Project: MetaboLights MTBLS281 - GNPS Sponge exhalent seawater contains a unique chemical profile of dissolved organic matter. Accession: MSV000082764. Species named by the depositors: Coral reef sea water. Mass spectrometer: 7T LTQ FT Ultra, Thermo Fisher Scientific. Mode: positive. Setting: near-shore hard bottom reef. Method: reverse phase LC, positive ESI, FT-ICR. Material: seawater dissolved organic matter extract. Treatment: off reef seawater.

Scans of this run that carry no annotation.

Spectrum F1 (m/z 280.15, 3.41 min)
#,ProductMz,rel. int. [%]
1,216.074,11
2,218.085,7
3,220.176,13
4,234.161,24
5,235.092,4
6,236.086,13
7,244.247,7
8,252.105,5
9,262.100,100
10,263.061,14

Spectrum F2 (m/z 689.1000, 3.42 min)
#,ProductMz,rel. int. [%]
1,626.189,13
2,642.193,14
3,644.334,18
4,645.202,40
5,652.190,10
6,652.945,15
7,670.243,96
8,671.170,100
9,672.095,12
10,679.578,16

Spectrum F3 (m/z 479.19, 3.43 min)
#,ProductMz,rel. int. [%]
1,204.141,34
2,276.126,18
3,418.139,7
4,433.113,9
5,434.081,16
6,435.104,17
7,443.083,17
8,460.062,42
9,461.086,100
10,462.055,24

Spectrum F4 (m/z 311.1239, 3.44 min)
#,ProductMz,rel. int. [%]
1,153.073,6
2,247.017,5
3,249.115,8
4,251.135,6
5,265.135,12
6,267.109,13
7,275.180,11
8,283.179,5
9,293.066,100
10,294.094,11

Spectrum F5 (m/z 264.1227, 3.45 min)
#,ProductMz,rel. int. [%]
1,203.117,6
2,206.021,4
3,219.112,11
4,220.165,4
5,221.194,9
6,229.077,5
7,235.061,4
8,237.175,6
9,247.073,100
10,248.104,9

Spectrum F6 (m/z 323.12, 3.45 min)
#,ProductMz,rel. int. [%]
1,261.051,10
2,262.005,4
3,263.078,6
4,277.065,12
5,278.018,4
6,279.253,14
7,287.061,7
8,304.125,4
9,305.135,100
10,306.096,20

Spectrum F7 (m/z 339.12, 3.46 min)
#,ProductMz,rel. int. [%]
1,277.054,9
2,279.159,6
3,293.123,13
4,294.116,7
5,295.134,13
6,303.039,10
7,311.135,7
8,320.104,16
9,321.089,100
10,322.138,12

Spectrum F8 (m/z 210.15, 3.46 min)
#,ProductMz,rel. int. [%]
1,149.981,21
2,163.982,21
3,165.976,12
4,168.075,8
5,177.926,5
6,182.110,9
7,192.071,100
8,193.045,25
9,201.016,6
10,210.154,66

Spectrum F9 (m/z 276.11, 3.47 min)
#,ProductMz,rel. int. [%]
1,137.992,13
2,168.030,15
3,186.006,49
4,216.058,11
5,230.051,31
6,231.053,9
7,232.070,20
8,248.154,10
9,258.040,100
10,259.080,33

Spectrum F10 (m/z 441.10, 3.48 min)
#,ProductMz,rel. int. [%]
1,379.098,5
2,381.167,7
3,386.990,5
4,395.101,13
5,396.213,11
6,397.217,10
7,405.070,11
8,422.201,39
9,423.173,100
10,424.112,18

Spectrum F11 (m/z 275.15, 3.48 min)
#,ProductMz,rel. int. [%]
1,214.924,9
2,217.125,8
3,229.215,11
4,230.069,8
5,231.073,19
6,239.158,8
7,247.105,16
8,257.001,100
9,258.077,22
10,275.148,48

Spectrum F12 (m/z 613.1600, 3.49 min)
#,ProductMz,rel. int. [%]
1,549.141,12
2,551.615,7
3,569.207,18
4,570.555,8
5,578.183,8
6,594.238,34
7,595.096,100
8,596.030,21
9,597.037,7
10,604.165,9

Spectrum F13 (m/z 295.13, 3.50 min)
#,ProductMz,rel. int. [%]
1,233.111,13
2,234.142,11
3,235.107,7
4,249.110,16
5,250.165,9
6,251.172,17
7,259.089,7
8,276.210,23
9,277.147,100
10,278.057,19

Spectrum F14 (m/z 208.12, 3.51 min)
#,ProductMz,rel. int. [%]
1,138.139,10
2,148.105,10
3,161.990,10
4,164.112,13
5,165.973,12
6,167.026,8
7,177.025,35
8,180.034,11
9,189.962,100
10,190.946,25

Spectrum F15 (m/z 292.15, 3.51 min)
#,ProductMz,rel. int. [%]
1,230.125,10
2,232.146,18
3,246.190,24
4,247.123,12
5,248.099,24
6,256.190,12
7,257.054,9
8,273.156,10
9,274.057,100
10,275.121,31

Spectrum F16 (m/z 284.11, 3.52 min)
#,ProductMz,rel. int. [%]
1,175.020,9
2,193.037,9
3,224.045,41
4,238.094,94
5,239.108,8
6,248.094,12
7,265.118,25
8,266.125,100
9,267.013,10
10,284.107,18

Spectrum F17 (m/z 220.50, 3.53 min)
#,ProductMz,rel. int. [%]
1,162.036,14
2,174.008,18
3,175.189,19
4,176.080,22
5,177.086,18
6,178.118,20
7,179.062,18
8,192.095,20
9,202.063,100
10,202.995,96

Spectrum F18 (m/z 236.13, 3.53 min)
#,ProductMz,rel. int. [%]
1,174.053,7
2,176.013,14
3,190.109,16
4,192.035,18
5,194.049,9
6,208.163,15
7,218.066,100
8,219.116,9
9,220.979,11
10,226.923,7

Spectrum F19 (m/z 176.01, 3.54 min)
#,ProductMz,rel. int. [%]
1,107.977,10
2,129.978,43
3,131.024,14
4,132.922,10
5,133.972,45
6,146.956,11
7,148.026,69
8,158.019,100
9,158.998,23
10,161.066,17

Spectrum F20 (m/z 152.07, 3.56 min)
#,ProductMz,rel. int. [%]
1,70.009,5
2,96.020,5
3,106.899,6
4,108.927,5
5,109.936,100
6,110.982,17
7,123.958,34
8,125.014,12
9,133.970,57
10,134.960,25

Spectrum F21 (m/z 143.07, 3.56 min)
#,ProductMz,rel. int. [%]
1,72.932,2
2,82.923,7
3,86.872,4
4,96.956,17
5,100.862,19
6,101.916,2
7,110.883,100
8,114.924,11
9,124.924,57

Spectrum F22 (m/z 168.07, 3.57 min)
#,ProductMz,rel. int. [%]
1,111.876,2
2,121.937,3
3,124.032,2
4,125.945,100
5,136.050,2
6,139.962,6
7,149.936,51
8,150.941,3

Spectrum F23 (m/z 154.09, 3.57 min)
#,ProductMz,rel. int. [%]
1,80.928,4
2,94.878,12
3,95.950,3
4,110.954,4
5,111.903,100
6,112.904,7
7,121.920,8
8,125.911,35
9,135.932,50
10,136.959,9

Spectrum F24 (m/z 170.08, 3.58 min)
#,ProductMz,rel. int. [%]
1,81.921,6
2,109.848,22
3,110.889,11
4,123.937,12
5,127.955,73
6,137.956,6
7,142.041,14
8,152.008,100
9,152.960,9
10,160.994,7

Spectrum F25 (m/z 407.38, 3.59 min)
#,ProductMz,rel. int. [%]
1,344.971,8
2,348.178,6
3,361.112,10
4,362.058,7
5,363.131,21
6,364.153,6
7,370.999,11
8,372.197,6
9,389.077,100
10,390.093,52

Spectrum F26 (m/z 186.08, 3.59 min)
#,ProductMz,rel. int. [%]
1,97.879,9
2,126.000,29
3,126.966,7
4,140.057,15
5,143.984,28
6,154.041,12
7,155.048,7
8,157.924,9
9,167.971,100
10,169.039,10

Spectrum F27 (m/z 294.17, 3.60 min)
#,ProductMz,rel. int. [%]
1,208.114,7
2,232.067,7
3,234.139,15
4,248.033,18
5,249.087,9
6,250.037,22
7,258.081,10
8,275.095,12
9,276.038,100
10,277.001,22

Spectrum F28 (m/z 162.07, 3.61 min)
#,ProductMz,rel. int. [%]
1,102.005,35
2,115.972,13
3,118.945,45
4,119.877,100
5,129.904,7
6,134.017,31
7,138.038,15
8,143.936,24
9,145.102,18
10,153.020,10

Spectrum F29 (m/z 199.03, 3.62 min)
#,ProductMz,rel. int. [%]
1,80.892,21
2,82.943,33
3,96.889,24
4,106.945,22
5,115.920,17
6,121.043,17
7,157.954,17
8,180.068,26
9,180.977,100
10,182.178,16

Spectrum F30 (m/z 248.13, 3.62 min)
#,ProductMz,rel. int. [%]
1,188.065,9
2,190.067,9
3,202.058,19
4,203.092,11
5,204.177,16
6,206.170,23
7,212.137,7
8,220.053,14
9,230.108,100
10,231.092,17

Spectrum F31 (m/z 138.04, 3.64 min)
#,ProductMz,rel. int. [%]
1,69.005,3
2,82.004,9
3,93.092,4
4,95.930,62
5,96.986,7
6,109.985,28
7,111.003,10
8,119.960,22
9,121.027,34
10,138.037,100

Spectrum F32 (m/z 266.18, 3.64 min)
#,ProductMz,rel. int. [%]
1,164.097,16
2,178.004,5
3,180.009,8
4,204.050,5
5,206.062,12
6,220.090,9
7,222.140,10
8,238.153,6
9,248.092,100
10,249.072,6

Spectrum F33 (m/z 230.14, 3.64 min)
#,ProductMz,rel. int. [%]
1,156.103,6
2,161.989,100
3,170.048,17
4,184.045,4
5,186.051,5
6,188.095,4
7,194.107,7
8,202.052,6
9,212.018,39
10,213.041,7

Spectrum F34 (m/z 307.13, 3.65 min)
#,ProductMz,rel. int. [%]
1,245.108,13
2,247.118,12
3,261.145,11
4,262.011,15
5,263.095,14
6,271.027,10
7,277.072,8
8,288.063,24
9,289.050,100
10,290.088,18

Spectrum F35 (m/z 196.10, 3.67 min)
#,ProductMz,rel. int. [%]
1,84.003,11
2,136.050,15
3,150.020,24
4,153.086,7
5,153.963,25
6,164.025,6
7,168.065,10
8,177.034,14
9,177.991,100
10,179.078,15

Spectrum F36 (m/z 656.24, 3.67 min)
#,ProductMz,rel. int. [%]
1,492.303,7
2,576.249,7
3,592.772,8
4,594.169,10
5,611.981,15
6,620.171,30
7,621.055,24
8,637.214,13
9,638.068,100
10,639.211,17

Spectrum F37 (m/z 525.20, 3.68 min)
#,ProductMz,rel. int. [%]
1,462.087,5
2,463.084,7
3,479.246,9
4,480.118,7
5,481.157,13
6,489.063,16
7,506.175,6
8,507.066,100
9,508.033,22
10,516.178,7

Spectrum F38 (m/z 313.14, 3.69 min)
#,ProductMz,rel. int. [%]
1,238.055,3
2,239.140,7
3,251.000,8
4,253.058,7
5,267.118,14
6,269.151,12
7,277.071,10
8,295.085,100
9,295.961,15
10,304.055,4

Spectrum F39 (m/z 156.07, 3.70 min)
#,ProductMz,rel. int. [%]
1,97.961,2
2,109.918,19
3,111.021,5
4,111.909,3
5,112.918,3
6,113.915,100
7,124.066,6
8,127.937,21
9,137.973,60
10,138.918,11

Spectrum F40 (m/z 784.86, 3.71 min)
#,ProductMz,rel. int. [%]
1,526.982,10
2,632.917,15
3,722.165,16
4,731.195,11
5,740.201,30
6,741.105,12
7,747.893,16
8,762.305,14
9,766.137,70
10,767.056,100

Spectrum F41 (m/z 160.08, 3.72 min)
#,ProductMz,rel. int. [%]
1,87.996,6
2,100.019,6
3,114.093,13
4,117.935,13
5,119.085,5
6,123.977,6
7,131.967,7
8,141.969,100
9,143.077,12
10,144.100,5

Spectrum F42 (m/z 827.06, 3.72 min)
#,ProductMz,rel. int. [%]
1,350.140,15
2,709.104,16
3,765.063,18
4,766.890,18
5,771.967,17
6,783.158,23
7,791.333,25
8,808.148,50
9,809.091,100
10,817.589,35

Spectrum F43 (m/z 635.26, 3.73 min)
#,ProductMz,rel. int. [%]
1,573.336,7
2,579.216,5
3,581.340,6
4,589.354,6
5,591.169,24
6,599.236,11
7,612.717,7
8,617.060,100
9,617.850,9
10,618.399,19

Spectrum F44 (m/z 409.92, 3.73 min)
#,ProductMz,rel. int. [%]
1,348.214,9
2,349.170,10
3,364.164,18
4,365.185,15
5,366.205,12
6,372.992,12
7,374.065,16
8,391.123,93
9,392.134,100
10,393.112,14

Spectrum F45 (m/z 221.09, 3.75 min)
#,ProductMz,rel. int. [%]
1,161.089,2
2,174.992,100
3,175.989,2
4,179.135,5
5,193.050,3
6,203.044,22
7,203.959,8

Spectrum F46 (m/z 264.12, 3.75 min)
#,ProductMz,rel. int. [%]
1,160.103,5
2,204.214,5
3,206.066,4
4,218.062,10
5,220.066,15
6,222.203,8
7,228.037,5
8,236.149,9
9,246.099,100
10,247.136,8

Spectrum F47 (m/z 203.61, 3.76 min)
#,ProductMz,rel. int. [%]
1,142.979,12
2,159.011,17
3,159.949,20
4,161.068,21
5,161.962,13
6,168.060,13
7,175.082,22
8,176.049,28
9,185.013,39
10,186.021,100

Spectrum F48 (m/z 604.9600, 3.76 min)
#,ProductMz,rel. int. [%]
1,542.129,10
2,560.302,30
3,560.966,11
4,567.987,16
5,568.970,29
6,569.804,8
7,586.107,88
8,587.107,100
9,588.055,15
10,596.065,12

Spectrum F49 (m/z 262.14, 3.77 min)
#,ProductMz,rel. int. [%]
1,202.206,16
2,216.120,29
3,217.067,10
4,218.131,26
5,219.132,8
6,220.048,13
7,234.126,12
8,244.070,100
9,245.173,25
10,247.108,8

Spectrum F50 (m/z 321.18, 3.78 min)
#,ProductMz,rel. int. [%]
1,144.055,8
2,259.179,10
3,261.112,9
4,275.055,13
5,276.130,15
6,277.179,15
7,293.025,8
8,303.097,100
9,304.128,28
10,321.184,26

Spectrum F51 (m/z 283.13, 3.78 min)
#,ProductMz,rel. int. [%]
1,195.010,10
2,222.043,8
3,223.027,9
4,237.121,15
5,239.072,8
6,247.138,12
7,251.097,9
8,264.137,25
9,265.083,100
10,266.020,20

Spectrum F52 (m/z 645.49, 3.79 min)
#,ProductMz,rel. int. [%]
1,566.094,8
2,583.384,9
3,601.194,13
4,602.176,21
5,604.073,7
6,608.881,17
7,610.161,12
8,617.094,11
9,627.060,100
10,628.024,53

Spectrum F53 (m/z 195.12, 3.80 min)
#,ProductMz,rel. int. [%]
1,88.879,76
2,106.931,9
3,132.949,75
4,138.009,10
5,148.997,11
6,151.037,22
7,152.958,16
8,167.217,11
9,177.000,100
10,178.036,11

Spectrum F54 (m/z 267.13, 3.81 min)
#,ProductMz,rel. int. [%]
1,205.212,4
2,208.004,4
3,220.977,20
4,223.058,26
5,225.043,5
6,231.079,7
7,234.908,4
8,239.115,6
9,249.065,100
10,250.000,12

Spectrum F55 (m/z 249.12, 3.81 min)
#,ProductMz,rel. int. [%]
1,189.129,13
2,203.079,28
3,204.048,9
4,205.099,14
5,206.964,11
6,219.134,8
7,221.008,19
8,230.100,18
9,231.018,100
10,232.045,26

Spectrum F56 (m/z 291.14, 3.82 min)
#,ProductMz,rel. int. [%]
1,219.072,7
2,231.217,12
3,245.122,19
4,246.196,16
5,247.088,19
6,248.172,10
7,255.251,8
8,272.211,26
9,273.089,100
10,274.092,24

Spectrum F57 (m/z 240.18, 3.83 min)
#,ProductMz,rel. int. [%]
1,180.059,3
2,194.119,6
3,195.009,100
4,195.986,4
5,212.144,5
6,222.103,29
7,223.069,5

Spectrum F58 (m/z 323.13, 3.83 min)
#,ProductMz,rel. int. [%]
1,261.136,7
2,262.175,4
3,263.188,4
4,277.090,16
5,278.235,6
6,279.127,14
7,287.071,10
8,295.101,5
9,305.050,100
10,306.118,17

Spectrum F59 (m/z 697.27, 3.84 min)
#,ProductMz,rel. int. [%]
1,476.095,10
2,493.931,10
3,576.018,9
4,635.274,10
5,652.358,9
6,653.138,11
7,661.061,22
8,679.027,100
9,680.143,18
10,688.257,8

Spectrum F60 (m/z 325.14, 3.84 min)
#,ProductMz,rel. int. [%]
1,263.142,6
2,265.054,4
3,268.214,48
4,269.118,23
5,279.093,12
6,281.112,13
7,289.091,11
8,297.156,5
9,307.033,100
10,308.005,17

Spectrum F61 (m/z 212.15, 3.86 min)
#,ProductMz,rel. int. [%]
1,112.108,4
2,151.025,10
3,152.120,9
4,165.992,9
5,168.079,6
6,168.987,7
7,170.087,5
8,184.167,8
9,194.078,100
10,195.028,85

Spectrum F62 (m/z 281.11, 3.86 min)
#,ProductMz,rel. int. [%]
1,166.002,11
2,219.055,11
3,220.158,8
4,221.110,8
5,235.196,24
6,236.094,8
7,237.105,15
8,262.201,23
9,263.117,100
10,264.071,11

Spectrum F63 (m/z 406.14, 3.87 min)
#,ProductMz,rel. int. [%]
1,343.173,4
2,344.051,7
3,346.100,6
4,360.085,12
5,361.049,5
6,362.196,15
7,370.082,10
8,371.062,12
9,388.127,100
10,389.104,40

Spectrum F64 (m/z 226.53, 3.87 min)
#,ProductMz,rel. int. [%]
1,166.173,8
2,180.071,12
3,181.034,8
4,181.979,11
5,184.087,7
6,195.108,8
7,199.016,7
8,208.029,100
9,209.067,41
10,210.011,8

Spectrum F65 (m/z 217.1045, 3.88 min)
#,ProductMz,rel. int. [%]
1,154.949,21
2,171.095,18
3,173.006,30
4,173.967,11
5,175.082,16
6,189.078,16
7,198.132,26
8,199.035,100
9,200.108,36
10,207.861,20

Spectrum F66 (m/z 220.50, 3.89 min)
#,ProductMz,rel. int. [%]
1,174.015,6
2,175.013,100
3,176.052,4
4,177.066,4
5,178.104,4
6,178.989,6
7,192.044,4
8,202.022,22
9,203.023,25
10,204.019,6

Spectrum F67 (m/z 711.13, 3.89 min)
#,ProductMz,rel. int. [%]
1,622.661,8
2,647.090,8
3,649.024,16
4,666.257,10
5,667.012,22
6,674.160,19
7,675.151,20
8,675.867,9
9,692.214,44
10,693.065,100

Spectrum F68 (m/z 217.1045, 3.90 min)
#,ProductMz,rel. int. [%]
1,125.907,16
2,138.029,15
3,167.934,54
4,171.957,15
5,174.059,22
6,176.174,11
7,185.996,44
8,190.144,17
9,200.072,100
10,201.061,16

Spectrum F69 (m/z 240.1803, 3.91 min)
#,ProductMz,rel. int. [%]
1,179.162,5
2,181.162,9
3,195.103,62
4,196.015,100
5,197.063,11
6,204.934,5
7,205.962,5
8,213.065,17
9,223.082,89
10,224.008,16

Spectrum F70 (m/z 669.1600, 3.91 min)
#,ProductMz,rel. int. [%]
1,536.183,9
2,604.905,16
3,615.109,12
4,624.253,21
5,625.144,17
6,633.165,17
7,650.040,30
8,651.080,100
9,651.880,24
10,660.814,11

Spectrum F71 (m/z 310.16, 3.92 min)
#,ProductMz,rel. int. [%]
1,248.154,10
2,250.096,7
3,264.060,24
4,266.090,12
5,274.099,11
6,280.166,7
7,282.115,5
8,291.201,13
9,292.106,100
10,293.099,16

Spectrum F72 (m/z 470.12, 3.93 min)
#,ProductMz,rel. int. [%]
1,410.100,8
2,424.038,9
3,425.222,10
4,426.219,13
5,433.020,9
6,434.073,21
7,435.052,9
8,451.091,59
9,452.138,100
10,453.068,26

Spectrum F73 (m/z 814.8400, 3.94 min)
#,ProductMz,rel. int. [%]
1,328.180,14
2,458.336,14
3,585.890,19
4,734.853,22
5,751.993,16
6,770.162,28
7,771.143,21
8,778.229,46
9,796.194,100
10,797.224,89

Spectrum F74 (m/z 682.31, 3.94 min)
#,ProductMz,rel. int. [%]
1,559.229,8
2,577.262,13
3,618.752,10
4,620.157,9
5,628.152,8
6,638.146,19
7,645.922,13
8,663.307,17
9,664.050,100
10,665.134,38

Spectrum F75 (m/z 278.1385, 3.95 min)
#,ProductMz,rel. int. [%]
1,196.068,18
2,216.101,8
3,218.085,9
4,232.070,22
5,233.144,9
6,234.097,19
7,242.096,9
8,250.062,8
9,260.068,100
10,261.094,15

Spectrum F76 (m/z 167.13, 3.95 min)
#,ProductMz,rel. int. [%]
1,110.961,100
2,121.077,13
3,121.994,2
4,123.846,2
5,124.952,58
6,125.912,16
7,138.993,11
8,140.096,21
9,148.976,31
10,150.023,21

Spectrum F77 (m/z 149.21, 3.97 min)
#,ProductMz,rel. int. [%]
1,84.925,11
2,104.954,17
3,105.878,25
4,106.997,23
5,108.066,21
6,118.977,6
7,121.067,64
8,130.931,100
9,131.952,39
10,140.105,19

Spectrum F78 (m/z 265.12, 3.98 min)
#,ProductMz,rel. int. [%]
1,205.096,3
2,206.077,3
3,219.061,13
4,220.072,3
5,221.067,13
6,223.038,3
7,235.175,3
8,237.094,6
9,247.049,100
10,248.112,10

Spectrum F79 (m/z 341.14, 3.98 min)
#,ProductMz,rel. int. [%]
1,277.024,6
2,279.156,7
3,281.172,5
4,295.093,12
5,296.112,7
6,297.111,9
7,305.114,12
8,322.167,18
9,323.095,100
10,324.102,22

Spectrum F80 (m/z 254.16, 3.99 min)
#,ProductMz,rel. int. [%]
1,194.056,3
2,208.018,6
3,209.055,100
4,210.014,4
5,218.171,3
6,226.167,2
7,235.174,6
8,236.032,35
9,237.056,4

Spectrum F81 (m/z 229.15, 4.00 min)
#,ProductMz,rel. int. [%]
1,115.957,59
2,141.970,8
3,147.049,14
4,183.134,31
5,184.099,17
6,185.116,11
7,193.063,10
8,200.926,16
9,211.012,100
10,212.039,35

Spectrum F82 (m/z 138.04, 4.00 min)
#,ProductMz,rel. int. [%]
1,82.076,7
2,95.958,100
3,97.047,25
4,97.971,7
5,106.107,10
6,107.974,14
7,109.931,63
8,111.100,34
9,119.963,46
10,121.121,60

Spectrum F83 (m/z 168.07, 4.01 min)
#,ProductMz,rel. int. [%]
1,111.936,8
2,123.974,8
3,125.966,100
4,127.069,5
5,135.942,14
6,138.038,7
7,140.133,15
8,141.033,6
9,149.975,53
10,151.166,9

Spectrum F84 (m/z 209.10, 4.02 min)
#,ProductMz,rel. int. [%]
1,102.923,3
2,162.995,51
3,165.003,4
4,181.096,4
5,190.950,100
6,192.043,5

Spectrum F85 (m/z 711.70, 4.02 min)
#,ProductMz,rel. int. [%]
1,649.375,16
2,654.364,13
3,667.185,38
4,668.316,22
5,675.097,30
6,676.014,16
7,693.010,100
8,693.926,68
9,694.486,25
10,695.251,14

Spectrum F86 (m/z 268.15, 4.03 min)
#,ProductMz,rel. int. [%]
1,194.009,7
2,206.092,7
3,208.069,10
4,222.044,19
5,223.158,6
6,224.106,12
7,232.029,9
8,240.137,6
9,250.119,100
10,251.041,15

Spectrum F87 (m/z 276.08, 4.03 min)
#,ProductMz,rel. int. [%]
1,214.123,10
2,216.041,14
3,217.057,9
4,230.083,21
5,232.088,18
6,240.059,12
7,248.018,10
8,257.103,16
9,258.126,100
10,259.033,13

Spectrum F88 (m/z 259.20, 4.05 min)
#,ProductMz,rel. int. [%]
1,111.955,100
2,189.227,7
3,200.105,13
4,213.012,13
5,214.066,10
6,215.081,10
7,231.120,9
8,232.224,7
9,241.031,69
10,241.998,24

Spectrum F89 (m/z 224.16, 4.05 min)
#,ProductMz,rel. int. [%]
1,109.976,12
2,150.052,7
3,163.988,16
4,164.890,8
5,178.064,16
6,180.151,12
7,188.069,7
8,195.976,9
9,206.032,100
10,207.039,19

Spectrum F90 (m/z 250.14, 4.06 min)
#,ProductMz,rel. int. [%]
1,190.199,7
2,192.012,7
3,204.096,14
4,206.034,13
5,208.073,6
6,213.986,8
7,222.090,6
8,231.134,5
9,232.029,100
10,233.007,18

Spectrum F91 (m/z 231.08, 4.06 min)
#,ProductMz,rel. int. [%]
1,85.881,32
2,173.192,42
3,185.119,21
4,186.039,7
5,187.104,12
6,199.056,8
7,203.162,14
8,212.071,7
9,213.028,100
10,214.202,26

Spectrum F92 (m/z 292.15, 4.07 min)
#,ProductMz,rel. int. [%]
1,192.079,3
2,230.096,7
3,232.127,4
4,246.062,10
5,247.041,4
6,248.103,9
7,256.091,7
8,272.983,3
9,274.170,100
10,275.051,13

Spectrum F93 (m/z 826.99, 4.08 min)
#,ProductMz,rel. int. [%]
1,541.897,14
2,602.976,18
3,691.297,29
4,727.008,14
5,782.381,20
6,783.000,18
7,790.160,27
8,799.827,13
9,808.126,60
10,809.108,100

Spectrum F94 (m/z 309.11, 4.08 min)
#,ProductMz,rel. int. [%]
1,247.089,7
2,249.063,6
3,263.133,11
4,264.110,8
5,265.133,14
6,273.087,9
7,279.158,5
8,290.156,27
9,291.123,100
10,292.027,16

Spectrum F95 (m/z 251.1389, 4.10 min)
#,ProductMz,rel. int. [%]
1,178.105,8
2,189.023,15
3,192.061,7
4,205.070,9
5,206.027,8
6,207.056,15
7,215.018,7
8,232.084,16
9,233.059,100
10,233.991,11

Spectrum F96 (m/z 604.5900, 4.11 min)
#,ProductMz,rel. int. [%]
1,541.057,5
2,542.468,5
3,558.008,8
4,560.235,11
5,561.225,11
6,568.136,16
7,569.089,17
8,586.138,100
9,587.092,52
10,588.478,6

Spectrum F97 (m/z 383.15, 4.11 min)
#,ProductMz,rel. int. [%]
1,302.986,3
2,321.123,7
3,322.097,4
4,323.157,6
5,337.100,13
6,338.193,4
7,339.221,12
8,347.043,11
9,365.067,100
10,366.139,23

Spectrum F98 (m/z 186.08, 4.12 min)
#,ProductMz,rel. int. [%]
1,98.036,7
2,112.014,6
3,125.943,24
4,126.979,6
5,137.975,7
6,140.006,13
7,142.071,7
8,144.067,11
9,168.055,100
10,169.009,6

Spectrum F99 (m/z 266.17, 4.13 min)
#,ProductMz,rel. int. [%]
1,204.093,4
2,206.100,12
3,208.050,6
4,220.094,15
5,222.042,13
6,223.960,4
7,230.024,6
8,238.042,9
9,248.086,100
10,249.076,8

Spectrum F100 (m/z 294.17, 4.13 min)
#,ProductMz,rel. int. [%]
1,208.044,13
2,234.057,11
3,248.080,16
4,249.036,9
5,250.135,13
6,258.005,8
7,275.171,17
8,276.119,100
9,277.053,35
10,294.173,35
